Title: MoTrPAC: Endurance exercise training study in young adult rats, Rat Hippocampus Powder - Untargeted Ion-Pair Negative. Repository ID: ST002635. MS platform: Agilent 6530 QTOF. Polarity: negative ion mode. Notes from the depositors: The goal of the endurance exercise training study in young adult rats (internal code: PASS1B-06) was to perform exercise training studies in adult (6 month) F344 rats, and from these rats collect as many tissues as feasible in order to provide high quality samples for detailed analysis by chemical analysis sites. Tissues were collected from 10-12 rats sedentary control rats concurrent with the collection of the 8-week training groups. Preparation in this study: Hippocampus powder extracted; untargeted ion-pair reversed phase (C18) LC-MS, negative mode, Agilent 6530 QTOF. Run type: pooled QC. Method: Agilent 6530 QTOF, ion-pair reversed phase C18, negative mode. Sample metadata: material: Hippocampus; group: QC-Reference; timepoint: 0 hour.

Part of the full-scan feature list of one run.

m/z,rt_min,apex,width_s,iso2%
1157.497,1.10,6.8e3,7,-
1082.981,1.10,6.6e3,8,-
1026.936,1.10,6.4e3,9,-
418.972,1.10,6.4e3,7,-
985.002,1.10,5.9e3,7,-
59.014,1.10,5.8e3,13,-
1116.496,1.10,5.5e3,4,-
1041.979,1.10,5.3e3,6,-
1122.914,1.10,5.3e3,6,-
1075.495,1.10,5.3e3,7,-
1149.508,1.10,5.2e3,7,-
696.927,1.10,5.2e3,6,-
1067.507,1.10,5.1e3,7,-
943.998,1.10,5.1e3,7,-
1124.479,1.10,5.0e3,6,-
1040.911,1.10,5.0e3,7,-
1131.971,1.10,5.0e3,6,-
951.989,1.10,4.7e3,6,-
1165.485,1.10,4.6e3,6,-
1026.506,1.10,4.3e3,7,-
1141.521,1.10,4.1e3,7,-
1059.518,1.10,4.0e3,7,-
1100.520,1.10,4.0e3,7,-
780.927,1.10,3.9e3,6,-
1034.493,1.10,3.9e3,7,-
801.117,1.10,3.7e3,7,-
899.093,1.10,3.5e3,7,-
936.016,1.10,3.5e3,10,-
469.026,1.11,8.5e4,11,-
817.091,1.11,3.8e3,7,-
715.034,1.13,1.5e5,11,-
633.031,1.13,1.5e5,11,-
551.029,1.13,1.4e5,11,-
797.036,1.13,1.1e5,11,-
879.039,1.13,8.0e4,11,-
961.041,1.13,5.8e4,8,-
1043.043,1.13,4.0e4,8,-
1182.521,1.13,4.3e3,7,-
937.002,1.15,1.9e4,4,-
854.999,1.15,1.8e4,4,-
1101.006,1.15,1.7e4,5,-
757.023,1.15,1.7e4,4,-
1019.006,1.15,1.6e4,4,-
839.026,1.15,1.6e4,4,-
921.028,1.15,1.5e4,4,-
1003.028,1.15,1.4e4,4,-
1034.981,1.15,1.2e4,9,-
1183.010,1.15,1.2e4,4,-
952.975,1.15,1.1e4,4,-
1116.984,1.15,1.1e4,9,-
870.972,1.15,1.0e4,4,-
1085.030,1.15,9.9e3,4,-
788.970,1.15,9.4e3,4,-
1050.953,1.15,5.0e3,9,-
947.023,1.15,4.5e3,3,-
1177.980,1.15,4.0e3,3,-
661.063,1.15,4.0e3,5,-
743.066,1.15,3.9e3,4,-
619.017,1.15,3.8e3,4,-
1136.993,1.15,3.5e3,4,-
772.997,1.16,2.0e4,4,-
690.995,1.16,1.9e4,4,-
675.021,1.16,1.7e4,4,-
593.019,1.16,1.4e4,4,-
608.992,1.16,1.2e4,4,-
511.016,1.16,1.1e4,4,-
706.969,1.16,8.4e3,3,-
526.989,1.16,7.2e3,4,-
642.991,1.16,4.8e3,3,-
347.010,1.16,4.4e3,4,-
627.015,1.16,4.4e3,4,-
890.990,1.16,3.9e3,3,-
886.948,1.16,3.8e3,5,-
740.969,1.16,3.7e3,4,-
316.116,1.21,3.9e3,4,-
402.164,1.23,8.2e3,4,-
145.062,1.23,8.0e3,7,-
271.004,1.23,3.6e3,7,-
381.110,1.25,2.8e4,5,9
763.226,1.25,4.7e3,5,-
638.211,1.25,4.6e3,5,-
499.051,1.26,2.1e4,4,18
249.022,1.26,1.9e4,5,9
631.139,1.26,1.9e4,5,17
756.153,1.26,1.5e4,4,-
749.080,1.26,1.5e4,4,33
624.066,1.26,1.3e4,4,32
874.094,1.26,1.1e4,4,37
881.167,1.26,9.6e3,4,-
506.124,1.26,8.9e3,5,15
999.109,1.26,8.2e3,4,-
1006.181,1.26,7.5e3,4,35
1131.196,1.26,6.5e3,4,-
1124.123,1.26,4.7e3,4,-
758.150,1.26,3.9e3,4,-
1001.107,1.26,3.8e3,4,-
883.164,1.26,3.4e3,4,-
124.008,1.28,4.0e4,7,4
630.120,1.28,6.4e3,4,-
755.135,1.28,3.9e3,4,-
880.149,1.28,3.8e3,3,-
661.104,1.28,3.8e3,4,-
278.981,1.30,1.7e4,5,-
286.060,1.30,9.7e3,4,-
505.107,1.30,4.9e3,4,-
411.076,1.30,4.8e3,4,-
432.129,1.30,4.3e3,5,-
79.958,1.30,4.3e3,6,-
367.106,1.31,1.8e4,4,-
366.109,1.31,5.4e3,4,-
547.170,1.31,4.1e3,3,-
980.015,1.36,1.8e5,4,4
982.993,1.36,1.4e4,4,-
1079.939,1.36,1.4e4,6,50
1051.944,1.36,1.1e4,4,-
1045.007,1.36,8.3e3,4,-
140.012,1.41,3.7e3,6,-
180.067,2.18,3.6e3,8,-
151.026,2.24,8.6e3,13,-
441.153,2.36,4.2e3,12,-
430.223,2.38,5.6e3,6,-
518.245,2.38,4.4e3,7,-
365.169,2.38,3.7e3,8,-
243.062,2.39,1.1e4,9,-
124.008,2.39,1.0e4,15,-
374.157,2.39,9.9e3,7,-
436.243,2.39,7.1e3,6,-
283.164,2.39,4.9e3,8,-
512.227,2.39,4.4e3,7,-
589.319,2.39,4.2e3,6,-
396.139,2.39,4.1e3,10,-
583.300,2.39,3.5e3,6,-
447.173,2.43,3.7e3,10,-
116.929,2.46,1.4e4,19,-
487.132,2.46,4.2e3,11,-
158.939,3.44,8.7e3,35,-
245.971,3.72,4.5e3,8,-
183.971,3.74,3.4e3,6,-
146.046,3.79,1.1e4,10,-
116.929,3.82,6.3e3,9,-
158.939,4.16,8.3e3,27,-
980.016,4.41,2.0e5,4,4
1037.930,4.41,2.8e4,4,9
1079.940,4.41,1.9e4,4,-
1051.946,4.41,1.0e4,4,-
1122.960,4.41,5.3e3,4,-
965.999,4.41,3.4e3,8,-
124.008,4.69,4.4e3,8,-
158.939,4.87,1.0e4,78,-
487.100,4.95,3.6e3,10,-
547.121,5.00,4.5e3,11,-
425.081,5.19,6.2e3,8,14
648.199,5.50,3.7e3,7,-
648.200,5.69,9.3e3,7,-
116.929,5.87,5.0e3,9,-
310.203,5.87,4.5e3,5,-
130.944,5.87,3.8e3,8,-
191.020,5.87,3.7e3,5,-
102.976,5.87,3.5e3,6,-
59.015,5.90,4.8e3,6,-
194.946,5.97,8.2e3,4,-
96.970,5.97,6.2e3,4,-
292.923,5.97,5.5e3,5,-
242.034,5.97,4.6e3,4,-
298.024,5.97,4.5e3,4,-
532.841,6.00,3.5e3,5,-
134.895,6.02,3.3e4,10,-
136.892,6.02,1.2e4,8,-
135.895,6.02,6.0e3,5,-
957.970,6.09,4.4e3,23,-
955.972,6.18,1.0e4,25,-
1010.027,6.38,5.6e3,7,-
89.025,6.38,4.6e3,11,-
419.048,6.42,3.8e3,10,-
116.929,6.63,8.6e3,17,-
443.075,6.63,4.7e3,6,27
203.083,6.65,6.4e3,6,-
92.928,6.65,3.7e3,7,-
423.066,6.80,4.8e3,5,-
387.058,6.80,4.3e3,9,-
229.070,6.82,1.3e4,6,-
431.084,6.82,1.2e4,7,-
355.099,6.82,1.1e4,5,-
557.114,6.82,9.9e3,5,-
349.081,6.82,9.8e3,5,-
481.128,6.82,9.0e3,5,-
619.113,6.82,7.4e3,5,-
103.040,6.82,6.7e3,7,-
513.087,6.82,5.8e3,7,-
515.066,6.82,5.4e3,5,52
683.142,6.82,4.0e3,5,-
563.131,6.82,3.9e3,5,-
469.058,6.82,3.7e3,11,-
475.110,6.83,1.5e4,5,-
601.140,6.83,8.7e3,5,-
437.102,6.83,8.3e3,5,-
493.084,6.83,8.1e3,5,46
389.036,6.83,5.8e3,7,-
469.062,6.83,3.8e3,10,-
621.107,6.83,3.6e3,5,-
